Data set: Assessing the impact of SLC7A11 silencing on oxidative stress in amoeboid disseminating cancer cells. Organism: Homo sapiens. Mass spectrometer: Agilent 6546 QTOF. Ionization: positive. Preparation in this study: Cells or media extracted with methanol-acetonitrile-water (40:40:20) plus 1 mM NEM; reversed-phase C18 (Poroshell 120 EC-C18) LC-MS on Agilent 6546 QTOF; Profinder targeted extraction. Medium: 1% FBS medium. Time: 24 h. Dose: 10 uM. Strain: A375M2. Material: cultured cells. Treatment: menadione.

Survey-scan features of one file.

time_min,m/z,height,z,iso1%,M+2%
9.59,655.393,1.8e4,2,82,-
9.59,558.461,1.6e4,-,-,-
9.59,1672.530,1.4e4,1,82,64
9.59,583.391,1.4e4,1,42,-
9.59,130.049,1.3e4,-,-,-
9.59,559.151,1.2e4,-,-,-
9.59,1291.317,9.6e3,1,49,-
9.59,437.145,9.1e3,-,-,-
9.59,1138.408,7.6e3,1,63,-
9.59,558.549,7.2e3,2,65,-
9.59,295.072,6.0e3,-,-,-
9.59,1694.505,6.0e3,1,91,68
9.59,170.116,6.0e3,-,-,-
9.59,558.578,5.9e3,3,66,-
9.61,560.230,2.8e4,-,-,-
9.61,243.168,2.4e4,1,20,-
9.61,113.004,2.3e4,-,-,-
9.61,1155.305,2.0e4,1,31,-
9.61,358.103,1.8e4,-,-,-
9.61,261.088,1.8e4,-,-,-
9.61,540.171,1.6e4,1,33,-
9.61,216.121,1.6e4,-,-,-
9.61,611.480,1.4e4,1,39,-
9.61,156.064,1.4e4,-,-,-
9.61,410.096,1.2e4,1,30,-
9.61,290.579,1.1e4,-,-,-
9.61,364.144,1.1e4,-,-,-
9.61,239.083,1.0e4,-,-,-
9.61,848.263,9.4e3,-,-,-
9.61,186.056,8.8e3,-,-,-
9.61,558.521,7.5e3,2,55,-
9.61,577.655,6.9e3,2,52,-
9.61,1505.224,6.4e3,1,60,-
9.61,657.389,6.1e3,-,-,-
9.61,1040.581,5.7e3,1,70,-
9.61,1351.259,5.3e3,-,-,-
9.62,1279.768,2.4e4,1,73,39
9.62,427.261,1.6e4,3,74,-
9.62,1313.295,1.5e4,1,55,41
9.62,1159.317,1.3e4,1,55,32
9.62,669.484,1.1e4,-,-,-
9.62,438.090,9.3e3,-,-,-
9.62,142.031,8.8e3,-,-,-
9.62,326.076,8.3e3,-,-,-
9.62,421.128,8.0e3,-,-,-
9.62,277.077,7.7e3,-,-,-
9.62,197.987,7.2e3,-,-,-
9.62,286.083,7.1e3,-,-,-
9.62,262.575,7.1e3,-,-,-
9.62,1351.241,7.0e3,1,82,-
9.62,160.021,6.5e3,-,-,-
9.62,1175.282,6.4e3,-,-,-
9.62,342.162,6.3e3,-,-,-
9.62,520.795,5.4e3,-,-,-
9.64,446.235,2.0e4,1,28,-
9.64,480.277,1.3e4,-,-,-
9.64,523.142,1.0e4,1,40,-
9.64,758.105,9.5e3,-,-,-
9.64,411.220,8.3e3,-,-,-
9.64,757.116,7.4e3,1,75,-
9.64,521.299,6.3e3,-,-,-
9.64,633.379,5.8e3,2,49,-
9.64,711.398,5.6e3,-,-,-
9.64,219.051,5.5e3,-,-,-
9.64,136.038,5.4e3,-,-,-
9.64,265.047,5.4e3,-,-,-
9.66,311.064,1.4e4,-,-,-
9.66,275.565,1.4e4,-,-,-
9.66,774.092,1.1e4,1,32,31
9.66,147.090,8.8e3,-,-,-
9.66,284.570,7.3e3,-,-,-
9.66,1367.210,7.2e3,-,-,-
9.66,213.534,6.6e3,-,-,-
9.66,471.082,5.9e3,-,-,-
9.66,500.268,5.3e3,-,-,-
9.67,311.155,3.3e4,1,17,-
9.67,341.075,2.9e4,1,19,-
9.67,948.052,1.5e4,1,40,-
9.67,283.070,1.1e4,-,-,-
9.67,350.203,1.1e4,-,-,-
9.67,451.211,1.0e4,1,46,-
9.67,250.152,7.4e3,-,-,-
9.69,794.069,1.7e4,1,31,25
9.69,213.071,1.7e4,-,-,-
9.69,778.105,1.5e4,1,26,18
9.69,810.037,1.3e4,1,33,-
9.69,405.522,1.2e4,-,-,-
9.69,202.105,1.1e4,-,-,-
9.69,618.110,9.3e3,-,-,-
9.69,985.999,6.5e3,-,-,-
9.69,242.097,6.2e3,-,-,-
9.69,171.111,6.2e3,-,-,-
9.69,512.337,6.1e3,-,-,-
9.69,932.081,5.8e3,1,46,-
9.69,800.082,5.4e3,1,40,-
9.71,360.235,1.6e4,1,22,-
9.71,490.260,1.3e4,1,28,-
9.71,372.217,1.1e4,2,32,-
9.71,624.126,7.9e3,-,-,-
9.71,970.039,7.4e3,1,38,-
9.71,816.052,7.1e3,-,-,-
9.71,118.121,6.3e3,-,-,-
9.71,317.542,6.2e3,-,-,-
9.71,253.115,5.8e3,-,-,-
9.71,800.090,5.6e3,1,39,-
9.72,326.114,1.6e4,-,-,-
9.72,501.161,1.5e4,-,-,-
9.72,476.302,1.0e4,-,-,-
9.72,662.398,7.0e3,2,62,-
9.72,765.406,6.7e3,-,-,-
9.72,323.034,6.4e3,-,-,-
9.72,497.230,5.9e3,-,-,-
9.72,495.150,5.7e3,-,-,-
9.74,521.304,2.9e4,1,30,-
9.74,218.938,8.5e3,-,-,-
9.77,513.804,2.7e4,2,60,-
9.77,1026.602,2.6e4,1,56,22
9.77,402.208,9.2e3,-,-,-
9.77,246.932,8.5e3,-,-,-
9.77,356.142,7.8e3,-,-,-
9.77,374.901,7.6e3,-,-,-
9.77,613.400,5.4e3,-,-,-
9.79,196.915,9.9e3,-,-,-
9.79,560.249,8.3e3,-,-,-
9.79,619.411,6.3e3,1,54,-
9.81,374.214,2.5e4,1,23,-
9.81,136.061,6.4e3,-,-,-
9.81,298.136,5.4e3,-,-,-
9.82,195.111,2.2e4,1,13,-
9.82,662.407,6.7e3,-,-,-
9.84,215.123,1.8e4,-,-,-
9.84,214.926,1.4e4,-,-,-
9.84,171.098,7.6e3,-,-,-
9.84,496.237,6.3e3,1,40,-
9.86,106.085,3.3e4,-,-,-
9.86,123.116,1.2e4,-,-,-
9.86,495.237,1.1e4,-,-,-
9.86,491.791,9.8e3,2,45,-
9.86,450.807,7.3e3,-,-,-
9.87,169.095,1.3e4,-,-,-
9.87,248.220,8.2e3,-,-,-
9.87,1018.574,8.1e3,1,58,-
9.87,252.863,7.2e3,-,-,-
9.87,982.577,5.9e3,1,63,-
9.89,348.113,9.4e3,-,-,-
9.89,520.328,9.1e3,-,-,-
9.89,269.111,8.9e3,-,-,-
9.89,326.131,6.1e3,-,-,-
9.89,343.127,5.8e3,-,-,-
9.91,334.220,1.1e4,-,-,-
9.92,326.114,1.6e4,1,19,-
9.92,483.150,1.5e4,-,-,-
9.92,417.227,1.3e4,-,-,-
9.92,596.129,1.3e4,1,28,-
9.92,253.116,1.1e4,-,-,-
9.92,117.930,1.1e4,-,-,-
9.92,602.144,1.0e4,1,25,-
9.92,772.090,1.0e4,1,36,-
9.92,109.942,8.2e3,-,-,-
9.92,352.207,8.1e3,-,-,-
9.92,504.240,6.4e3,-,-,-
9.94,757.405,2.7e4,1,55,-
9.94,251.100,1.9e4,-,-,-
9.96,288.178,8.2e3,-,-,-
9.96,310.160,8.0e3,-,-,-
9.97,1040.618,1.1e4,1,57,-
9.97,320.155,8.7e3,-,-,-
9.97,520.813,8.6e3,2,84,-
9.97,609.303,6.2e3,-,-,-
9.99,370.158,2.8e4,1,22,-
9.99,297.098,2.0e4,-,-,-
9.99,195.111,1.8e4,-,-,-
10.01,743.426,3.3e4,1,48,16
10.01,284.144,1.8e4,-,-,-
10.01,732.494,1.5e4,1,35,-
10.01,227.100,1.2e4,-,-,-
10.01,313.050,1.1e4,-,-,-
10.01,202.084,8.2e3,-,-,-
10.01,330.188,7.2e3,-,-,-
10.01,526.959,6.4e3,-,-,-
10.01,202.051,5.8e3,-,-,-
10.02,319.067,3.3e4,1,19,-
10.02,489.013,2.0e4,-,-,-
10.02,510.993,1.2e4,-,-,-
10.02,199.106,8.9e3,-,-,-
10.02,247.109,8.7e3,-,-,-
10.02,139.085,8.6e3,-,-,-
10.02,533.303,8.2e3,1,53,-
10.02,110.059,6.8e3,-,-,-
10.02,532.976,6.7e3,-,-,-
10.02,102.942,5.4e3,-,-,-
10.04,539.263,1.2e4,1,21,-
10.06,564.354,1.1e4,-,-,-
10.06,267.118,8.9e3,-,-,-
10.06,585.282,6.0e3,-,-,-
10.06,309.102,5.5e3,-,-,-
10.06,309.128,5.4e3,-,-,-
10.07,414.127,3.2e4,1,16,-
10.07,712.408,1.7e4,2,69,-
10.07,453.340,1.3e4,-,-,-
